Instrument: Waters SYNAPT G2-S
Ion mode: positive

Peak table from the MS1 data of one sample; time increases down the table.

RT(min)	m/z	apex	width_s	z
16.05	563.0696	6.4e2	95	-
16.11	797.7296	1.3e3	29	-
16.11	841.6544	1.1e3	54	-
16.11	357.0113	8.9e2	110	-
16.11	801.6437	8.0e2	49	-
16.11	209.0291	7.2e2	164	-
16.11	506.1041	7.2e2	78	-
16.11	325.9855	6.3e2	46	-
16.11	223.0816	6.1e2	123	-
16.11	149.0446	5.4e2	78	-
16.19	696.6468	1.2e3	66	-
16.19	614.1723	1.1e3	32	-
16.19	829.7089	1.0e3	29	-
16.19	803.6369	1.0e3	17	-
16.19	843.7282	9.1e2	32	1
16.19	816.6607	8.5e2	37	-
16.19	523.5975	7.8e2	222	-
16.19	252.1940	6.6e2	54	-
16.25	512.4120	1.1e3	71	-
16.25	290.0137	4.4e2	37	-
16.33	328.9633	8.6e2	86	-
16.33	180.1017	6.8e2	208	-
16.33	354.2853	5.8e2	46	-
16.33	593.5441	5.0e2	24	-
16.39	787.5990	1.1e3	29	-
16.39	815.6333	1.0e3	29	-
16.39	697.6483	7.8e2	37	-
16.39	290.1738	7.5e2	86	-
16.39	256.2626	6.7e2	259	-
16.39	732.5387	6.0e2	58	-
16.39	565.5617	5.6e2	58	-
16.39	181.1084	4.6e2	61	-
16.39	376.2573	4.2e2	25	-
16.47	313.2749	5.9e2	41	-
16.47	202.1799	3.7e2	20	-
16.53	803.6502	9.1e2	58	-
16.53	628.4970	6.6e2	90	-
16.53	344.0125	6.0e2	65	-
16.53	794.7055	5.3e2	49	-
16.53	746.5526	4.2e2	25	-
16.59	786.5990	1.2e3	49	-
16.59	539.1608	9.7e2	217	-
16.59	251.0462	8.0e2	255	-
16.59	813.6222	7.5e2	37	-
16.59	372.0660	6.6e2	50	-
16.59	325.2095	5.5e2	46	-
16.59	154.1226	4.5e2	42	-
16.59	833.7278	4.0e2	34	-
16.67	848.7550	1.0e3	24	-
16.67	234.1851	1.0e3	176	-
16.67	520.1363	7.1e2	73	-
16.67	792.6652	6.8e2	78	-
16.67	223.0268	6.3e2	90	-
16.67	262.1807	5.9e2	132	-
16.67	236.1658	5.7e2	15	-
16.73	764.5350	1.1e3	161	1
16.73	552.6317	1.0e3	91	-
16.73	844.6879	9.1e2	78	-
16.73	834.7567	7.7e2	37	-
16.73	829.6484	6.6e2	37	-
16.73	267.2055	5.7e2	41	-
16.73	752.6408	5.4e2	50	-
16.73	281.0992	4.6e2	46	-
16.73	482.4021	3.8e2	37	-
16.81	280.1898	7.2e2	159	-
16.81	556.4339	7.0e2	54	-
16.81	693.1808	7.0e2	29	-
16.81	103.0753	6.9e2	201	-
16.81	787.5918	6.4e2	42	-
16.81	359.0649	5.8e2	58	-
16.81	829.6729	5.5e2	32	-
16.81	835.5906	5.4e2	20	-
16.81	270.3157	4.6e2	46	-
16.81	765.2111	4.5e2	58	3
16.81	306.2143	4.2e2	34	-
16.87	786.6066	6.5e2	34	-
16.87	753.2310	6.4e2	44	-
16.87	401.2366	6.1e2	149	-
16.87	846.6849	5.0e2	20	-
16.87	758.5690	4.9e2	24	-
16.87	391.3407	4.2e2	29	-
16.87	506.3142	3.7e2	34	-
16.95	170.1363	1.2e3	41	-
16.95	723.5060	1.2e3	58	1
16.95	311.2030	1.1e3	279	-
16.95	226.1433	9.7e2	157	-
16.95	186.1851	9.4e2	112	-
16.95	102.0914	8.9e2	58	-
16.95	816.6482	8.6e2	78	-
16.95	711.2050	6.5e2	157	-
16.95	221.1364	6.1e2	37	-
16.95	210.1597	6.0e2	32	-
16.95	295.2056	5.8e2	78	-
16.95	125.0595	5.4e2	58	-
16.95	793.6984	5.3e2	37	-
16.95	745.5444	5.1e2	71	-
16.95	279.2066	5.1e2	25	-
16.95	284.1361	4.8e2	37	-
16.95	166.1075	4.6e2	46	-
16.95	832.6984	4.4e2	25	-
16.95	100.0757	4.3e2	46	-
16.95	362.3674	3.7e2	25	-
17.01	307.2007	1.4e3	267	-
17.01	210.1571	1.1e3	267	-
17.01	750.5131	1.0e3	107	-
17.01	817.6747	9.2e2	69	-
17.01	806.7169	6.7e2	119	-
17.01	299.1623	6.3e2	100	-
17.01	220.1686	5.1e2	54	-
17.01	753.6375	5.0e2	32	-
17.01	164.1063	4.1e2	66	-
17.01	355.2849	4.0e2	37	-
17.07	207.1859	5.5e2	98	-
17.07	208.1323	5.4e2	53	-
17.07	253.1922	5.3e2	61	-
17.07	285.2884	5.3e2	29	-
17.07	105.0329	3.3e2	29	-
17.15	459.2782	1.0e3	46	-
17.15	843.6670	7.3e2	25	-
17.15	792.7038	6.3e2	62	-
17.15	154.1224	5.5e2	54	-
17.15	575.4979	5.5e2	127	-
17.15	153.0910	5.4e2	61	-
17.15	207.1486	5.1e2	46	-
17.15	280.2732	5.0e2	69	-
17.15	324.1981	4.5e2	58	-
17.15	832.6393	4.4e2	32	-
17.21	693.1750	1.0e3	32	-
17.21	309.2169	9.4e2	95	-
17.21	251.1759	8.7e2	20	-
17.21	665.4562	8.2e2	198	-
17.21	250.1799	7.2e2	93	-
17.21	658.5053	6.1e2	86	-
17.21	149.0595	5.7e2	173	-
17.21	284.2940	5.4e2	90	-
17.21	797.7435	5.4e2	66	-
17.21	521.1332	5.3e2	194	-
17.21	282.2052	5.0e2	66	-
17.21	732.5499	4.9e2	42	-
17.21	761.5874	4.8e2	49	-
17.21	373.0604	4.6e2	49	-
17.29	281.1853	7.9e2	119	-
17.29	584.4702	7.8e2	161	-
17.29	834.7434	7.2e2	86	-
17.29	831.6913	6.7e2	53	-
17.29	759.5727	6.0e2	44	-
17.29	813.6091	5.8e2	41	-
17.29	837.7721	3.8e2	49	-
17.35	608.3838	1.2e3	180	-
17.35	838.2267	9.2e2	90	-
17.35	751.5140	8.1e2	54	-
17.35	305.1851	6.6e2	205	-
17.35	506.1003	5.4e2	62	-
17.35	193.1327	5.3e2	41	-
17.35	546.3973	4.7e2	71	-
17.35	451.3597	3.8e2	29	-
17.43	519.1361	1.1e3	255	-
17.43	225.1960	8.6e2	144	-
17.43	224.1642	7.5e2	193	-
17.43	843.6928	7.3e2	41	-
17.43	795.7222	6.6e2	49	-
17.43	170.1171	5.5e2	115	-
17.43	196.1689	5.2e2	91	-
17.43	230.1395	5.1e2	37	-
17.43	428.3712	4.9e2	29	-
17.43	846.6930	4.8e2	32	-
17.43	226.2168	4.5e2	66	-
17.43	801.6208	4.2e2	73	-
17.49	786.5959	1.4e3	32	-
17.49	430.3868	1.2e3	164	-
17.49	239.1481	1.0e3	267	-
17.49	512.4164	9.2e2	20	-
17.49	158.1536	9.2e2	234	-
17.49	228.1016	8.8e2	112	-
17.49	235.1806	5.6e2	115	-
17.49	225.1585	5.4e2	15	-
17.49	764.2034	5.4e2	69	-
17.49	236.2006	5.0e2	123	-
17.49	688.5150	5.0e2	95	-
17.49	284.0248	4.9e2	41	-
17.49	495.4393	3.9e2	29	-
17.49	700.5649	3.3e2	29	-
17.55	206.1174	1.3e3	164	-
17.55	820.7394	8.4e2	58	-
17.55	341.3521	8.4e2	98	-
17.55	445.0816	7.4e2	149	-
17.55	540.4442	6.5e2	173	-
17.55	151.0963	6.4e2	267	-
17.55	827.6440	5.6e2	49	-
17.55	228.2324	5.6e2	95	-
17.55	491.0528	5.2e2	54	-
17.55	239.1769	4.0e2	29	-
17.55	590.4211	3.4e2	37	-
17.63	380.2931	9.7e2	242	-
17.63	261.1949	8.0e2	238	-
17.63	740.4613	6.9e2	95	-
17.63	207.1490	6.5e2	137	-
17.63	441.3193	6.4e2	132	-
17.63	198.1844	5.0e2	66	-
17.69	322.2108	1.3e3	144	-
17.69	283.2624	1.2e3	168	-
17.69	693.1803	1.1e3	139	-
17.69	432.2778	1.0e3	69	-
17.69	690.1944	7.2e2	144	-
17.69	355.2158	6.2e2	213	-
17.69	369.3490	6.1e2	65	-
17.69	221.1379	6.0e2	57	-
17.69	270.3145	5.7e2	216	-
17.69	383.1398	5.5e2	37	-
17.69	411.3711	4.8e2	62	-
17.69	551.3244	4.6e2	42	-
17.69	268.9958	4.3e2	36	-
17.69	340.3928	4.0e2	29	-
17.77	177.1119	1.4e3	271	-
17.77	363.3080	9.1e2	107	-
17.77	838.2351	8.4e2	132	-
17.77	512.4128	8.2e2	181	-
17.77	515.5430	7.8e2	36	-
17.77	292.1900	7.6e2	223	-
17.77	820.7320	7.1e2	156	-
17.77	848.7589	6.8e2	74	-
17.77	388.2517	6.7e2	262	-
17.77	279.2062	6.0e2	127	-
17.77	829.6692	5.9e2	86	-
17.77	570.4548	5.7e2	86	-
17.77	344.0140	5.3e2	74	-
17.77	328.9648	4.2e2	32	-
17.83	556.4397	1.1e3	62	-
17.83	808.7374	6.8e2	230	-
17.83	526.4275	5.3e2	99	-
17.83	358.0444	4.5e2	29	-
17.83	127.0730	4.4e2	37	-
17.83	706.1244	4.1e2	32	-
17.91	476.3040	9.9e2	267	-
17.91	751.5255	7.4e2	69	-
17.91	628.4881	5.5e2	24	-
17.91	797.7382	5.3e2	57	-
17.91	238.1975	5.2e2	53	-
17.91	839.6424	5.2e2	66	-
17.97	323.1922	9.8e2	37	-
17.97	441.3177	9.1e2	42	-
17.97	652.4049	8.7e2	135	-
17.97	374.3407	7.5e2	128	-
17.97	696.4330	6.1e2	111	-
17.97	489.3143	5.3e2	20	-
18.03	689.2053	8.5e2	46	-
18.03	607.3856	8.1e2	98	-
18.03	349.3270	6.1e2	49	-
18.03	328.2042	5.6e2	32	-
18.03	195.1244	5.2e2	54	-
18.03	236.1642	5.2e2	140	-
18.03	194.1173	4.9e2	53	-
18.03	788.6281	4.0e2	37	-
18.03	776.5865	3.9e2	37	-
18.11	794.7181	7.5e2	164	-
18.11	615.1776	6.6e2	271	-
18.11	477.3005	6.2e2	44	-
18.11	315.1779	6.0e2	32	-
18.11	570.5948	5.5e2	250	-
18.11	836.7566	5.0e2	20	-
18.11	135.0799	4.2e2	37	-
18.17	600.4647	8.6e2	176	-
18.17	407.3344	7.9e2	115	-
18.17	181.1333	7.7e2	252	-
18.17	546.3973	6.4e2	34	-
18.17	347.1827	5.9e2	20	-
18.17	451.3613	4.7e2	25	-
18.17	694.1794	4.5e2	49	-
18.17	400.3596	4.5e2	29	-
18.17	295.2076	4.5e2	37	-
18.17	614.4756	4.3e2	29	-
18.25	199.1802	1.1e3	152	-
18.25	520.3301	1.0e3	218	-
18.25	439.1998	9.3e2	119	-
18.25	118.0649	5.5e2	245	-
18.25	628.4960	5.1e2	49	-
18.25	224.0591	4.7e2	34	-
18.25	163.0753	4.5e2	66	-
18.31	710.1963	1.2e3	91	-
18.31	684.5625	5.7e2	37	-
18.31	845.7044	5.6e2	53	-
18.31	277.1937	5.6e2	46	-
18.31	814.6221	5.3e2	34	-
18.31	428.3725	5.0e2	36	-
18.31	272.2571	4.6e2	32	-
18.31	165.1382	4.4e2	71	-
18.39	347.3132	8.0e2	169	-
18.39	788.5985	7.9e2	132	-
18.39	693.1723	7.7e2	57	-
18.39	821.7354	6.5e2	91	-
18.39	179.1179	5.6e2	181	-
18.39	181.1575	5.3e2	86	-
18.39	149.0960	4.9e2	90	-
18.45	327.0776	9.5e2	37	-
18.45	281.1869	7.7e2	74	-
18.45	816.6361	6.5e2	44	-
18.45	482.4042	5.0e2	37	-
18.45	401.9823	4.4e2	34	-
18.45	609.3834	4.3e2	46	-
18.45	678.4683	4.1e2	32	-
18.51	212.1644	1.0e3	238	-
18.51	227.2000	9.1e2	250	-
18.51	608.3893	8.7e2	20	-
18.51	320.2941	8.1e2	304	-
18.51	184.1692	8.0e2	147	-
18.51	335.1672	4.5e2	78	-
18.59	309.1877	9.4e2	152	-
18.59	277.1893	9.0e2	115	-
18.59	324.2005	6.0e2	120	-
18.59	325.3282	5.6e2	140	-
18.59	195.1138	5.0e2	34	-
18.59	792.7055	4.0e2	25	-
18.59	818.6637	4.0e2	37	-
18.65	323.1956	1.4e3	218	-
18.65	495.2633	1.0e3	210	-
18.65	220.1692	7.5e2	156	-
18.65	222.0856	7.3e2	103	-
18.65	689.2065	7.0e2	22	-
18.65	570.4535	5.4e2	62	-
18.65	373.0618	5.2e2	46	-
18.65	202.1795	5.0e2	120	-
18.65	284.0260	4.2e2	25	-
18.73	781.1442	1.3e3	90	-
18.73	371.3258	1.2e3	176	-
18.73	427.3867	1.1e3	181	-
18.73	607.3913	6.8e2	61	-
18.73	213.2398	6.3e2	102	-
18.73	185.1647	6.3e2	135	-
18.73	324.2300	5.5e2	90	-
18.73	268.1658	5.3e2	78	-
18.79	564.3553	9.5e2	140	-
18.79	836.7676	8.5e2	54	-
18.79	468.3872	7.7e2	242	-
18.79	760.5758	7.4e2	218	-
18.79	238.1798	7.3e2	283	-
18.79	212.2002	7.2e2	308	-
18.79	175.1328	6.3e2	225	-
18.79	533.3423	5.9e2	74	-
18.79	751.5186	5.8e2	36	-
18.79	248.0595	5.6e2	61	-
18.79	299.1602	5.3e2	61	-
18.79	685.4340	5.1e2	24	-
18.79	539.3427	5.0e2	24	-
18.79	841.6553	4.9e2	50	-
18.79	340.3922	4.9e2	37	-
18.79	436.3554	4.7e2	61	-
18.87	415.2519	1.2e3	156	-
18.87	837.2475	9.8e2	41	-
18.87	723.4992	7.6e2	53	-
18.87	644.4922	7.1e2	284	-
18.87	170.1179	5.1e2	54	-
18.87	772.6094	5.1e2	29	-
18.87	310.2202	4.2e2	46	-
18.87	228.2682	3.7e2	57	-
18.93	182.1902	1.1e3	205	-
18.93	354.2823	7.7e2	188	-
18.93	803.6507	6.6e2	103	-
18.93	696.4329	5.8e2	159	-
18.93	225.1595	5.5e2	57	-
18.93	603.5353	5.5e2	34	-
18.93	659.4797	5.4e2	57	-
18.93	789.6254	4.6e2	41	-
18.93	551.3262	4.6e2	66	-
18.93	335.3421	4.4e2	42	-
18.93	250.1802	3.8e2	66	-
18.99	297.2145	9.0e2	74	-
18.99	522.6007	7.6e2	49	-
18.99	207.1853	7.6e2	189	-
18.99	600.4659	7.4e2	130	-
18.99	211.1803	6.8e2	181	-
18.99	516.5386	5.5e2	50	-
18.99	621.3908	5.2e2	74	-
18.99	358.0447	4.1e2	15	-
18.99	109.1013	3.2e2	86	-
19.07	487.5037	1.3e3	176	-
19.07	710.2034	1.1e3	78	-
19.07	341.3520	9.7e2	120	-
19.07	262.1797	6.0e2	95	-
19.07	153.0907	5.9e2	201	-
19.07	193.1695	5.9e2	311	-
19.07	290.1755	5.7e2	132	-
19.07	264.1955	5.7e2	135	-
19.07	483.2149	5.3e2	49	-
19.07	223.1812	4.1e2	15	-
19.13	689.1973	1.3e3	46	-
19.13	227.1824	1.3e3	218	-
19.13	269.2661	9.2e2	181	-
19.13	313.3202	7.4e2	242	-
19.13	399.3568	7.1e2	176	-
19.13	325.3311	6.2e2	50	-
19.13	546.3995	5.4e2	57	-
19.13	162.0915	5.4e2	213	-
19.13	110.0710	3.8e2	103	-
19.21	706.1315	1.4e3	90	-
19.21	250.1911	8.2e2	176	-
19.21	195.1223	8.1e2	103	-
19.21	846.6982	6.1e2	69	-
19.21	540.4436	5.6e2	110	-
19.21	268.9780	5.1e2	103	-
19.21	284.0474	3.9e2	53	-
